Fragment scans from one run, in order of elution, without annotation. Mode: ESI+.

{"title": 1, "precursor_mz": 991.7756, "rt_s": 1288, "Mz": [109.0930, 264.0500, 274.0800, 290.1462, 292.0897, 313.2886, 339.1555, 353.3878, 361.1363, 441.3065, 442.3028, 482.2120, 487.0793, 511.3639, 521.3351, 524.3754, 528.4469, 714.5365, 724.3183, 848.6711, 849.6896, 865.6656, 866.7367, 867.6670, 868.7067, 885.7422, 907.7304, 957.3264], "i": [43.0, 25.3, 25.3, 31.0, 31.0, 26.6, 27.9, 30.4, 25.3, 27.9, 26.0, 24.7, 24.7, 26.0, 52.5, 26.6, 29.1, 27.2, 25.3, 33.5, 100.0, 41.8, 63.9, 46.2, 26.6, 36.1, 29.1, 27.9]}

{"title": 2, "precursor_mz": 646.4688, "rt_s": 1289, "Mz": [117.0878, 125.1235, 130.0574, 133.0771, 303.1044, 305.2119, 309.1877, 316.1409, 327.1941, 347.2827, 353.2171, 397.2369, 409.3041, 453.3523, 459.2822, 465.2465, 497.3762, 503.3062, 504.3075, 541.3836, 585.4003, 629.4474, 629.7377, 630.4511, 630.6940, 631.4557, 644.4255, 646.4682], "i": [4.8, 1.9, 2.1, 5.9, 1.6, 1.8, 5.0, 1.9, 4.4, 2.5, 2.5, 3.6, 2.9, 4.2, 4.2, 1.7, 1.9, 6.1, 3.7, 2.0, 3.0, 65.5, 1.7, 26.7, 1.6, 5.1, 2.3, 100.0]}

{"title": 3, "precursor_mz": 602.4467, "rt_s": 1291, "Mz": [101.0557, 109.0296, 133.0844, 154.0915, 280.1003, 293.2304, 307.2617, 327.2023, 328.1978, 354.0846, 354.1537, 355.2244, 371.2196, 389.1035, 398.2340, 399.0880, 415.2614, 459.2774, 460.3011, 474.1265, 572.9539, 574.5052, 583.3730, 585.4255, 586.4114, 587.4365, 600.4059, 602.4398], "i": [6.9, 4.3, 17.7, 7.6, 4.8, 4.1, 4.6, 7.6, 4.1, 4.3, 5.0, 4.1, 7.6, 4.7, 8.7, 4.1, 13.6, 25.6, 5.5, 4.1, 5.3, 4.5, 5.3, 100.0, 37.0, 12.2, 7.8, 97.4]}

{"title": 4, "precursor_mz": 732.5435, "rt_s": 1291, "Mz": [101.0533, 107.0917, 117.0871, 175.1368, 291.2116, 292.2129, 307.2463, 316.1778, 325.2620, 349.2509, 395.3260, 407.2963, 419.1352, 420.1440, 425.3018, 442.1348, 450.2068, 465.3160, 523.3663, 524.3689, 543.2711, 678.3865, 715.5208, 716.5179, 717.5156, 729.4539, 730.5175, 732.5451], "i": [2.4, 2.7, 12.1, 2.7, 7.7, 2.5, 14.4, 4.2, 2.8, 5.2, 4.5, 8.9, 3.8, 2.8, 5.9, 2.5, 2.9, 5.9, 4.2, 4.0, 4.0, 3.1, 20.3, 9.5, 6.2, 3.9, 4.1, 100.0]}

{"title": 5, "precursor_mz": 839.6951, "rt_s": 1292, "Mz": [95.0773, 107.0786, 109.0981, 135.1114, 164.1473, 259.1320, 303.2320, 307.2662, 308.2508, 327.3103, 372.4108, 387.1759, 427.3590, 439.3372, 631.5612, 714.6132, 715.6443, 716.6258, 731.6270, 732.6327, 733.6360, 749.6423, 750.6567, 751.6567, 768.6557, 769.6480, 804.6876, 827.8892], "i": [25.8, 20.6, 38.9, 19.8, 18.2, 11.9, 14.7, 38.5, 15.5, 17.3, 11.7, 12.3, 13.1, 16.1, 20.6, 100.0, 33.3, 21.0, 21.0, 52.0, 19.6, 14.5, 38.7, 41.3, 36.7, 27.4, 12.5, 13.7]}

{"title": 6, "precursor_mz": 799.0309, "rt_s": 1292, "Mz": [99.0386, 111.1129, 113.1132, 294.2466, 307.2606, 308.2544, 310.2079, 316.1049, 351.2718, 378.1628, 380.2190, 383.1726, 396.1442, 414.2411, 430.1730, 444.3093, 466.2270, 481.2596, 487.2914, 492.3130, 503.3216, 541.3118, 556.2864, 575.2241, 582.0497, 642.3430, 761.3922, 781.4786], "i": [18.3, 14.2, 14.9, 15.6, 100.0, 23.9, 13.8, 16.3, 18.0, 14.5, 17.7, 14.2, 13.8, 22.1, 15.6, 18.0, 14.5, 13.8, 21.4, 19.7, 13.8, 22.1, 14.5, 14.5, 14.5, 15.2, 15.2, 30.1]}

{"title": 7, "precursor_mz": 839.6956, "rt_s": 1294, "Mz": [95.0840, 105.0681, 109.1067, 121.0983, 307.2705, 325.2758, 327.2980, 389.2863, 397.2943, 401.3304, 445.2665, 526.3005, 532.1730, 564.4909, 589.4771, 713.6324, 714.6217, 715.6199, 731.6389, 732.6309, 733.6334, 749.6763, 750.6481, 751.6415, 767.6432, 768.6470, 786.6628, 803.6718], "i": [42.0, 17.0, 56.9, 20.2, 39.1, 19.7, 18.9, 13.5, 18.9, 14.0, 17.2, 15.4, 17.2, 21.0, 15.1, 40.7, 100.0, 19.7, 55.0, 98.6, 55.5, 19.9, 70.1, 23.4, 20.8, 54.7, 23.4, 15.4]}

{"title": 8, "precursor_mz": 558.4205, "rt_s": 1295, "Mz": [117.0783, 130.0630, 133.0891, 267.1916, 283.1685, 309.1935, 339.1920, 353.2187, 366.2225, 371.2308, 381.1905, 384.2963, 409.2919, 415.2613, 416.2646, 424.2115, 426.1213, 441.2480, 453.3173, 459.3323, 497.3628, 538.2500, 541.3899, 542.3958, 555.2398, 556.2961, 556.4291, 558.4225], "i": [6.4, 5.5, 5.7, 3.4, 9.0, 12.8, 4.6, 5.4, 4.0, 6.8, 3.7, 3.7, 3.7, 17.8, 4.1, 3.9, 4.1, 3.7, 5.6, 3.8, 8.0, 3.4, 100.0, 29.4, 4.1, 7.0, 4.8, 56.9]}

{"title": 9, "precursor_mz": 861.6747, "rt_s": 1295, "Mz": [101.0565, 113.0532, 255.1121, 285.0948, 287.1581, 296.2827, 307.2669, 308.2499, 314.0803, 319.1031, 366.2110, 371.2501, 383.2185, 409.2513, 413.2419, 416.9637, 462.2970, 473.1720, 480.2079, 500.2336, 522.3484, 544.1567, 733.7234, 808.6709, 826.6542, 844.6753, 845.6668, 847.6123], "i": [24.7, 22.6, 23.7, 21.0, 23.1, 29.6, 100.0, 25.3, 20.4, 21.0, 24.7, 22.0, 19.9, 34.4, 26.3, 23.1, 19.9, 19.9, 24.2, 23.1, 24.2, 19.9, 26.3, 41.9, 37.6, 95.7, 30.6, 21.0]}

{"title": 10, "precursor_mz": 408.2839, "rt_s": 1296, "Mz": [91.0518, 105.0684, 107.0772, 116.0497, 119.0848, 123.0808, 130.0854, 138.0922, 142.0802, 146.0877, 147.1036, 254.1412, 262.1093, 277.1644, 279.1168, 308.2120, 309.1821, 319.2776, 320.0811, 340.1087, 357.2802, 358.2180, 371.2662, 390.2714, 391.1734, 391.2843, 392.2398, 408.2883], "i": [2.3, 5.6, 2.4, 2.6, 2.3, 2.8, 2.4, 2.5, 3.0, 2.8, 2.4, 4.1, 2.8, 2.4, 2.4, 3.8, 2.9, 2.6, 3.2, 2.4, 17.9, 2.3, 2.5, 5.1, 4.0, 3.9, 4.3, 100.0]}

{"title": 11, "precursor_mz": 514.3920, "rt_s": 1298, "Mz": [101.0652, 117.0848, 130.0276, 133.0837, 172.1192, 294.0535, 299.0994, 303.0658, 309.1889, 325.1905, 327.2019, 328.2112, 365.2812, 371.2311, 392.2986, 409.3105, 415.2683, 437.0857, 453.3610, 454.3401, 477.3417, 480.2279, 482.2126, 497.3714, 497.9041, 498.3677, 499.3849, 514.3914], "i": [6.1, 4.9, 5.9, 20.4, 5.3, 5.6, 5.3, 5.3, 12.5, 5.8, 7.2, 5.5, 8.5, 64.3, 5.0, 9.7, 6.0, 6.4, 5.9, 5.1, 4.9, 6.1, 6.9, 100.0, 6.2, 24.5, 7.9, 34.0]}

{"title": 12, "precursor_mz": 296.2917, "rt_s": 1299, "Mz": [91.0523, 95.0787, 96.0419, 105.9611, 109.0604, 115.9588, 119.0786, 124.1281, 130.0777, 135.1067, 140.1150, 259.2002, 266.2126, 269.0478, 276.9577, 277.2104, 294.7041, 296.2938], "i": [7.0, 9.1, 8.5, 2.9, 5.6, 5.6, 8.3, 6.8, 8.1, 10.6, 3.7, 10.4, 7.9, 3.9, 2.5, 16.4, 2.7, 100.0]}

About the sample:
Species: Bacteria (unidentified marine isolate)
Instrument: micrOTOF-Q II
Method: C18 reverse phase, ESI positive, micrOTOF-Q II
Extract: ethyl acetate
Insecticidal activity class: C
Material: bacterial culture extract
Medium: A1 liquid medium
Title: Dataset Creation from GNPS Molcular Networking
